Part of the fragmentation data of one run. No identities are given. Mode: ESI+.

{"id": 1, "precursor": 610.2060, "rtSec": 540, "mz": [355.0701,356.0712,221.0843,357.0683,281.0495,415.0360,222.0844,267.0020,489.0573,371.1027,490.0587,147.0671,358.0677,282.0511,400.9837,416.0349,577.1147,283.0490,223.0813,577.1414,578.1263,417.0347,73.0482,579.1297,401.9851,359.0668,222.0988,207.0338], "int": [100.00,38.77,27.29,27.22,20.29,6.73,4.65,4.13,4.13,4.06,4.00,3.84,3.76,3.60,3.27,3.04,2.55,2.40,2.22,2.04,1.71,1.61,1.57,1.56,1.53,1.45,1.33,1.27]}

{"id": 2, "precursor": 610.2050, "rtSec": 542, "mz": [355.0704,356.0703,357.0684,221.0848,281.0521,415.0367,358.0687,147.0654,282.0518,283.0485,489.0580,222.0850,416.0343,490.0572,267.0019,400.9897,577.1248,223.0806,371.0987,417.0271,491.0556,401.9862,267.9932,372.1051,149.0450,578.1225,295.0987,355.1255], "int": [100.00,36.47,23.27,21.35,14.09,7.15,6.12,4.08,4.01,3.85,3.80,3.48,3.38,2.78,2.77,2.70,2.65,2.56,2.35,1.79,1.59,1.52,1.50,1.32,1.27,1.12,1.10,1.00]}

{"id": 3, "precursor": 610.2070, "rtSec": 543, "mz": [355.0702,356.0699,221.0851,357.0679,281.0518,282.0522,415.0367,358.0663,489.0581,371.0985,222.0872,400.9812,147.0661,266.9986,490.0539,223.0844,283.0508,401.9810,417.0396,73.0476,359.0673,577.1147,401.0010,416.0445,491.0497,120.9647,268.9940,372.1063], "int": [100.00,35.60,27.29,22.81,19.97,6.85,5.69,5.29,5.22,4.75,4.56,4.12,3.84,3.79,3.37,3.36,2.80,2.48,2.46,2.30,2.24,2.18,1.83,1.71,1.46,1.44,1.37,1.20]}

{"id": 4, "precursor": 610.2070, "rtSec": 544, "mz": [355.0702,356.0697,221.0847,357.0692,281.0524,415.0367,266.9986,371.1024,222.0835,282.0527,147.0660,358.0670,489.0526,400.9812,283.0502,416.0362,223.0844,577.1237,401.9802,578.1223,295.1001,73.0462,372.1008,417.0389,579.1331,490.0509,400.9980], "int": [100.00,34.99,21.00,17.63,16.54,5.62,4.68,4.13,4.02,3.82,3.81,3.72,3.29,2.90,2.40,2.22,2.19,2.04,1.86,1.74,1.49,1.44,1.24,1.23,1.15,1.14,1.14]}

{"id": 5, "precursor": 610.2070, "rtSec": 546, "mz": [355.0704,356.0714,221.0849,357.0677,281.0510,415.0349,282.0540,358.0694,489.0542,222.0875,371.0969,147.0663,490.0602,400.9864,266.9952,416.0343,417.0349,283.0477,401.9818,223.0788,491.0565,577.1310,372.1041,578.1400,267.0111,359.0632,267.9986,120.9658], "int": [100.00,36.25,23.91,22.47,18.87,6.21,5.85,5.06,4.73,4.68,3.85,3.75,3.52,3.22,2.93,2.83,2.71,2.62,2.09,2.07,1.90,1.83,1.76,1.64,1.38,1.30,1.26,1.24]}

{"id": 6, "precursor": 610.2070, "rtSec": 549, "mz": [355.0703,356.0712,221.0848,357.0681,281.0515,415.0351,222.0858,371.1007,358.0703,489.0527,282.0527,400.9853,147.0659,266.9982,416.0370,577.1230,223.0812,283.0478,491.0516,579.1234,73.0481,417.0388,578.1282,490.0512,149.0462,401.9862,359.0611], "int": [100.00,36.08,22.88,21.88,16.10,6.56,5.06,4.62,4.52,4.32,4.06,4.02,3.43,3.00,2.78,2.62,2.61,2.08,2.03,1.93,1.75,1.74,1.63,1.63,1.42,1.26,1.13]}

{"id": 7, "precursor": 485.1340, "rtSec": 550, "mz": [485.1131,485.3794,485.2957,485.4096,484.3732,484.3984,484.4859], "int": [100.00,6.04,2.06,1.39,0.83,0.55,0.51]}

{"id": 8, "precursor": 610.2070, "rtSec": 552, "mz": [355.0704,356.0708,221.0848,357.0693,281.0525,222.0856,400.9854,371.1033,282.0520,415.0436,147.0680,358.0691,489.0554,267.0003,416.0406,577.1307,283.0500,490.0576,415.0227,372.1001,578.1284,417.0334,401.9813,359.0669,223.0876], "int": [100.00,36.06,22.16,21.56,13.31,6.07,5.17,4.66,4.37,4.30,3.98,3.81,3.57,3.47,2.39,2.39,2.19,2.08,1.94,1.66,1.57,1.37,1.28,1.20,1.06]}

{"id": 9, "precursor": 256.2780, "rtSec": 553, "mz": [88.0776,136.9337,102.0934,95.0885,135.1160], "int": [100.00,83.52,57.12,39.30,28.04]}

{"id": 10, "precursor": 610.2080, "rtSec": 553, "mz": [355.0699,356.0715,221.0851,357.0686,281.0520,415.0383,222.0834,489.0565,147.0663,358.0699,400.9828,282.0504,371.1006,577.1260,266.9991,283.0463,417.0372,416.0396,223.0828,490.0565,372.1010,491.0545,578.1350,267.9976,579.1219,149.0473,373.0956,401.9872], "int": [100.00,38.43,24.01,20.56,19.56,9.88,6.44,4.60,4.25,4.24,3.84,3.80,3.76,2.92,2.85,2.84,2.45,2.42,2.39,2.03,1.79,1.78,1.64,1.40,1.25,1.11,1.11,1.10]}

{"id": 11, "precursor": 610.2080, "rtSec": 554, "mz": [355.0705,356.0721,221.0860,357.0700,281.0512,282.0508,415.0376,222.0875,371.1068,358.0695,266.9986,400.9885,489.0586,223.0855,147.0679,577.1254,283.0493,416.0387,417.0375,490.0580,578.1334,401.9854,491.0511,73.0465,373.1025,341.0192], "int": [100.00,31.84,19.85,19.76,15.60,5.69,5.25,5.15,4.68,4.45,4.04,3.83,3.83,3.71,3.37,2.89,2.31,2.11,1.95,1.74,1.50,1.49,1.35,1.30,1.06,1.03]}

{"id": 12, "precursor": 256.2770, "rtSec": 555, "mz": [88.0749,136.9329,71.0861,58.0662,89.0828,161.1277,238.9166,102.0949,239.1735,81.0720,69.0704,192.1467,204.1393,222.2271,142.1250,126.0958,205.1202,57.0695,177.1636,186.1898,111.0790,216.9914,227.1468,128.1211], "int": [100.00,89.42,41.49,39.59,32.37,26.53,26.27,21.22,21.02,20.47,20.42,19.90,19.90,19.63,17.25,16.45,16.19,15.65,15.39,15.39,15.13,14.59,14.33,13.80]}

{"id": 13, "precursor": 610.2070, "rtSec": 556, "mz": [355.0706,356.0718,221.0851,357.0684,281.0513,415.0353,222.0849,400.9841,371.0993,282.0515,358.0708,489.0556,147.0674,267.0002,577.1306,416.0356,223.0825,283.0496,578.1235,401.9868,490.0556,372.1013,149.0463,73.0459,491.0544,417.0338,579.1265,267.0123], "int": [100.00,29.74,22.45,21.51,15.11,7.66,5.22,4.65,4.63,4.02,3.98,3.75,3.48,3.00,3.00,2.68,2.67,2.50,2.32,1.79,1.78,1.71,1.58,1.53,1.36,1.34,1.19,1.01]}

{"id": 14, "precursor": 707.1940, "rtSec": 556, "mz": [707.1690,707.4898,706.5128,707.4036,707.3547,707.2711], "int": [100.00,7.07,2.47,1.85,0.84,0.65]}

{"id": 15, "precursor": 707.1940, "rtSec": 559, "mz": [707.1689,707.4884,706.5131,707.3912,707.2427,707.4335], "int": [100.00,5.02,1.80,0.98,0.70,0.61]}

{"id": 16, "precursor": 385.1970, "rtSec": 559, "mz": [326.9661,366.3372,328.9599,217.0925,367.3409,324.3258,109.1052,343.0193,344.0264,325.3134,95.0812,281.0498,344.0078,345.0124,349.3318,221.1335,368.3940,326.9892,368.3791,343.1260,344.1328,83.0785,71.0847,347.2523,325.9878,123.0736,345.1371], "int": [100.00,96.52,48.90,48.15,42.73,40.06,37.79,36.05,35.45,32.27,30.43,30.38,29.54,28.67,27.47,21.49,21.10,20.90,20.37,20.19,20.00,19.59,19.27,18.77,18.52,18.28,18.28]}

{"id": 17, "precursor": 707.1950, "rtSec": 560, "mz": [707.1693,707.4932,706.5186,707.3943,707.2486], "int": [100.00,3.24,1.25,1.07,0.97]}

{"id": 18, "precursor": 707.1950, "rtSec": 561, "mz": [707.1685,707.4888,707.4001,707.2422,707.2662,706.5131], "int": [100.00,2.79,1.78,0.76,0.58,0.57]}

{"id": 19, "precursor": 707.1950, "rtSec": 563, "mz": [707.1697,707.3969,707.4989,706.5133,707.4700,707.2458,707.2912], "int": [100.00,5.61,1.84,1.23,1.21,1.04,0.53]}

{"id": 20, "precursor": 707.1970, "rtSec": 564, "mz": [707.1686,707.3963,707.4937,706.5200,707.2444,707.0703], "int": [100.00,14.25,2.97,1.40,1.02,0.52]}

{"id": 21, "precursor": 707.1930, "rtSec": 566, "mz": [707.1686,707.3975,707.4902,706.5325,707.2522,707.0870,706.4938], "int": [100.00,58.06,4.34,1.06,0.81,0.73,0.63]}

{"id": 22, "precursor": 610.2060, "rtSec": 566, "mz": [355.0706,356.0712,221.0858,357.0694,281.0523,415.0388,371.1015,222.0859,358.0713,282.0529,400.9827,267.0008,147.0668,489.0541,416.0366,283.0497,577.1208,578.1266,490.0599,73.0466,223.0847,417.0394,401.9822,372.1022,267.9984,491.0539], "int": [100.00,35.35,23.23,21.55,15.83,6.30,5.33,5.21,5.16,4.74,4.24,4.19,3.49,3.35,2.73,1.97,1.95,1.95,1.93,1.77,1.70,1.65,1.48,1.41,1.34,1.21]}

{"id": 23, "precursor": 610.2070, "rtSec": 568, "mz": [355.0706,356.0715,357.0689,221.0850,281.0514,415.0355,222.0875,282.0520,489.0575,358.0671,371.1019,147.0667,400.9860,416.0359,577.1241,266.9975,223.0843,283.0495,417.0337,491.0536,578.1291,490.0546,401.9831,372.1028,73.0461,579.1218,359.0694,355.1250], "int": [100.00,38.89,23.40,22.29,17.43,6.39,5.37,5.31,4.80,4.34,4.04,3.90,3.79,3.68,3.20,2.93,2.73,2.33,2.31,2.30,2.22,1.94,1.87,1.69,1.26,1.04,1.03,1.02]}

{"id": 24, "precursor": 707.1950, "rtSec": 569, "mz": [705.5149], "int": [100.00]}

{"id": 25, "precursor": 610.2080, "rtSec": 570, "mz": [355.0709,356.0715,357.0701,221.0854,281.0517,415.0389,358.0688,282.0543,222.0864,371.1010,147.0664,266.9991,400.9866,489.0585,223.0829,416.0349,283.0511,577.1270,490.0542,417.0339,578.1235,402.9850,73.0478,401.9862,491.0494,579.1297,372.1012], "int": [100.00,33.69,22.03,21.97,17.44,5.67,4.73,4.72,4.61,3.99,3.97,3.79,3.77,3.39,3.22,2.73,2.59,2.52,1.81,1.59,1.59,1.33,1.21,1.19,1.10,1.07,1.02]}

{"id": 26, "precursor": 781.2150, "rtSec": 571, "mz": [685.4182,429.0883,489.1644,686.4137,355.0659,371.1012,184.0730,229.1422,372.1023,667.3927,430.0956,445.1265,223.0650,341.0139], "int": [100.00,79.49,57.20,52.11,50.11,43.16,42.69,39.09,36.87,31.18,29.36,27.82,26.15,24.42]}

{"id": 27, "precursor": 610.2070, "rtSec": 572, "mz": [355.0703,356.0705,357.0681,221.0850,281.0513,415.0358,222.0866,358.0680,400.9849,371.1023,266.9994,147.0650,282.0522,489.0536,416.0363,577.1226,223.0827,490.0520,283.0530,417.0378,401.9890,491.0534,372.1008,578.1266,267.9968,402.9821,579.1191,359.0646], "int": [100.00,36.69,22.99,22.88,18.90,6.49,5.54,5.00,4.18,4.17,3.83,3.78,3.75,3.38,2.86,2.42,2.28,1.94,1.87,1.79,1.79,1.61,1.36,1.27,1.26,1.22,1.22,1.16]}

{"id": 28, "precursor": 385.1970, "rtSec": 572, "mz": [324.3324,326.9692,368.3943,281.0543,343.1319,121.1006,135.1169,283.2620,207.0305,97.1094,368.3242,106.0500,73.0474,95.0849,149.0213,344.3026,369.3927,324.3187,97.1014,328.9645,124.9414], "int": [100.00,90.19,68.83,60.74,59.78,47.44,47.44,43.14,42.36,40.73,39.59,35.29,34.12,33.75,32.16,32.01,31.89,31.14,31.05,30.19,29.80]}

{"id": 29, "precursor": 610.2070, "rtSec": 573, "mz": [355.0708,356.0715,221.0850,357.0694,281.0518,415.0364,222.0854,282.0518,400.9846,371.1021,147.0654,358.0702,267.0005,577.1249,489.0564,416.0393,283.0518,223.0814,372.1052,73.0480,149.0449,578.1270,417.0350,490.0558,579.1221,491.0525,401.9849,267.9999], "int": [100.00,35.60,21.88,20.68,17.47,7.03,5.71,5.04,4.79,4.39,4.21,4.07,3.74,3.50,3.43,3.34,2.38,2.13,1.93,1.91,1.73,1.70,1.54,1.51,1.38,1.27,1.20,1.03]}

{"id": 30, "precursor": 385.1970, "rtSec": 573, "mz": [324.3331,281.0551,324.3196,368.3852,149.0271,344.0123,338.3448,223.0688,326.9683,344.1360,367.3411,247.2333,370.8773,165.0932,149.0458,370.2914,247.2480,371.2989,327.9604,281.0329,369.2561], "int": [100.00,89.01,67.91,64.44,53.48,44.76,39.23,34.72,32.91,32.87,31.81,31.62,31.54,31.28,29.53,25.97,25.09,23.34,21.47,21.37,19.88]}

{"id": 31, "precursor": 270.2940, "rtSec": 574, "mz": [158.1550,159.1568,71.0860,57.0702], "int": [100.00,12.61,12.23,4.25]}

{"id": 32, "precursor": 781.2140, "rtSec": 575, "mz": [373.1019,385.1757], "int": [100.00,95.88]}

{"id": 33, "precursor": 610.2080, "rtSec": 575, "mz": [355.0704,356.0709,221.0848,357.0680,281.0518,415.0359,222.0861,358.0685,371.1002,282.0533,489.0579,266.9972,400.9860,147.0664,223.0835,577.1248,416.0366,283.0490,490.0569,417.0350,578.1254,491.0562,372.1007,401.9850,73.0473,359.0682,149.0467], "int": [100.00,36.96,23.43,21.36,17.63,7.39,5.36,4.40,4.32,4.08,3.73,3.43,3.34,3.13,3.02,2.69,2.67,2.32,1.97,1.89,1.73,1.73,1.48,1.41,1.37,1.20,1.08]}

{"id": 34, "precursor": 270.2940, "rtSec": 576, "mz": [158.1550,71.0857,159.1580], "int": [100.00,17.48,8.34]}

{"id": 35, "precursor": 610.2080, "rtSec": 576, "mz": [355.0704,356.0711,357.0688,221.0850,281.0520,222.0857,415.0360,358.0711,400.9832,282.0529,147.0663,489.0572,371.1015,266.9992,416.0394,577.1251,283.0504,223.0836,490.0586,401.9860,578.1280,372.1027,149.0458,73.0472,579.1219,355.1273,491.0544], "int": [100.00,35.69,22.96,21.96,18.71,5.46,5.34,4.56,4.48,4.34,4.03,3.76,3.27,3.22,3.14,2.55,2.49,2.37,1.61,1.57,1.34,1.24,1.21,1.14,1.14,1.11,1.03]}

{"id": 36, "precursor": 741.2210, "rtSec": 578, "mz": [281.0513,341.0183,282.0521,429.0890,415.0373,503.1083,355.0712,221.0858,283.0489,147.0668,430.0891,504.1091,342.0186,416.0381,356.0706,431.0863,505.1073,343.0162,222.0856,207.0334,417.0374,73.0475,149.0454,357.0704,326.9666,299.0620,295.1012,266.9998], "int": [100.00,31.84,25.73,24.49,21.90,21.37,18.88,18.52,14.55,14.27,11.09,10.28,9.51,9.01,6.97,6.95,6.67,5.97,5.06,5.02,5.01,4.83,4.83,3.49,3.43,2.85,2.76,2.75]}

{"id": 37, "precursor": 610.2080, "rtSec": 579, "mz": [355.0708,356.0714,221.0847,357.0689,281.0517,415.0366,222.0866,358.0689,282.0520,400.9834,147.0660,371.1023,266.9990,489.0545,416.0395,223.0834,283.0503,577.1286,490.0555,417.0325,491.0523,401.9840,372.1022,73.0474,578.1270,579.1242,355.1231,359.0684], "int": [100.00,37.35,23.78,20.95,18.04,6.79,5.83,5.04,4.56,4.34,4.05,3.98,3.34,3.23,3.16,3.11,3.05,2.50,1.92,1.86,1.71,1.57,1.45,1.41,1.40,1.22,1.15,1.07]}

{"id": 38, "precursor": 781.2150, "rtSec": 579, "mz": [781.1865,781.5277,781.2737,780.5765], "int": [100.00,1.96,1.15,0.92]}

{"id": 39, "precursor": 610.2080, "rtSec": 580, "mz": [355.0703,356.0708,221.0848,357.0683,281.0516,415.0376,222.0855,358.0687,400.9843,282.0519,266.9991,489.0535,371.1021,147.0662,283.0493,416.0392,577.1230,417.0343,223.0819,490.0572,578.1260,73.0471,355.1259,372.1033,491.0532,149.0456,401.9864], "int": [100.00,33.08,21.94,20.74,17.68,6.96,5.69,4.95,4.07,3.98,3.79,3.78,3.28,2.81,2.77,2.49,2.39,1.95,1.91,1.84,1.35,1.34,1.24,1.20,1.17,1.10,1.03]}

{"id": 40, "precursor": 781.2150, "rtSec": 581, "mz": [781.1877,781.5218,781.2741,780.5688], "int": [100.00,1.57,1.35,0.68]}

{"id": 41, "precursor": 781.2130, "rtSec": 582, "mz": [781.1867,781.5229,781.2711], "int": [100.00,1.53,1.18]}

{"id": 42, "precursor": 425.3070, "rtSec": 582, "mz": [385.1786,386.1828,341.0151,343.1319,301.1400,315.1202], "int": [100.00,18.24,6.18,6.17,5.98,5.69]}

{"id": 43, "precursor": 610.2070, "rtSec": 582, "mz": [355.0704,356.0703,221.0848,357.0677,281.0516,415.0371,222.0860,282.0514,147.0671,358.0690,371.1019,400.9849,266.9991,489.0573,577.1253,416.0385,223.0823,283.0496,417.0349,490.0546,578.1263,73.0469,372.0999,355.1238,401.9863,491.0558,579.1293,373.0970], "int": [100.00,34.30,23.24,20.42,17.48,6.50,4.95,4.57,4.56,4.55,4.09,4.00,3.85,3.80,2.98,2.92,2.88,2.43,2.33,2.11,1.84,1.56,1.53,1.53,1.51,1.28,1.24,1.13]}

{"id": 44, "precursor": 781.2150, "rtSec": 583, "mz": [781.1862,781.2686,781.5151], "int": [100.00,1.59,1.05]}

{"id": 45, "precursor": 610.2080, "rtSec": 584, "mz": [355.0704,356.0712,221.0849,357.0689,281.0523,415.0369,282.0514,222.0867,358.0703,400.9811,267.0003,371.1006,147.0662,489.0564,283.0491,223.0835,577.1274,416.0386,578.1268,417.0367,372.1013,490.0559,491.0543,355.1233,401.9862,73.0473,373.1021,579.1238], "int": [100.00,32.37,21.79,20.08,16.46,6.39,5.47,5.38,4.57,3.74,3.71,3.50,3.06,2.99,2.74,2.67,2.56,2.42,2.27,1.81,1.77,1.73,1.57,1.55,1.53,1.31,1.07,1.05]}

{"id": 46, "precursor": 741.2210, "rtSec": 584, "mz": [281.0516,341.0179,282.0521,429.0884,415.0366,503.1069,355.0703,221.0846,147.0666,283.0486,430.0889,504.1080,342.0184,416.0375,356.0711,505.1071,343.0159,431.0879,417.0332,207.0330,73.0470,149.0457,326.9651,222.0880,295.1027,357.0668,267.0012,148.0673], "int": [100.00,29.88,27.69,25.68,23.52,21.97,20.04,17.18,15.30,14.34,12.37,12.13,10.79,8.84,7.60,7.40,6.95,6.87,6.37,5.22,4.50,4.36,4.22,4.18,3.97,3.97,2.71,2.49]}

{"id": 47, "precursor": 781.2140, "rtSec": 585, "mz": [781.1873,781.2737,781.5226,781.4418], "int": [100.00,1.54,1.30,0.64]}

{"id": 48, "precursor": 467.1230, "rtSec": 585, "mz": [385.1792,386.1809,425.3208,387.1762,427.2346], "int": [100.00,22.95,7.43,4.52,4.49]}

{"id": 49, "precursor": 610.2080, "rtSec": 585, "mz": [355.0704,356.0710,221.0848,357.0682,281.0518,415.0362,222.0866,282.0514,358.0688,489.0548,266.9992,400.9847,147.0670,371.1004,416.0379,283.0497,577.1276,223.0828,372.1033,417.0376,490.0542,401.9854,355.1223,491.0524,73.0471,373.0996,578.1296,267.9995], "int": [100.00,35.45,22.49,21.86,17.61,6.63,5.31,5.18,5.02,4.19,4.01,3.92,3.68,3.61,2.83,2.76,2.44,2.20,2.03,1.66,1.63,1.60,1.44,1.36,1.31,1.24,1.22,1.00]}

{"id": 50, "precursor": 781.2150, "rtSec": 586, "mz": [781.1884,781.2713,781.5273,781.1120,781.4330], "int": [100.00,1.99,1.17,0.64,0.59]}

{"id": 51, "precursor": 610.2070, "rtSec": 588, "mz": [355.0707,356.0710,221.0854,357.0687,281.0518,415.0369,222.0860,489.0556,358.0684,282.0525,266.9996,371.1022,400.9847,147.0666,283.0504,416.0371,223.0825,577.1240,490.0588,417.0351,355.1244,578.1240,401.9848,73.0480,372.1031,491.0551,373.0989,579.1225], "int": [100.00,36.77,24.05,21.33,16.69,6.60,4.86,4.63,4.54,4.52,4.21,4.01,3.90,3.17,2.60,2.47,2.39,2.23,1.96,1.92,1.82,1.54,1.48,1.36,1.29,1.14,1.10,1.06]}

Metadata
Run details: run type: blank
Study: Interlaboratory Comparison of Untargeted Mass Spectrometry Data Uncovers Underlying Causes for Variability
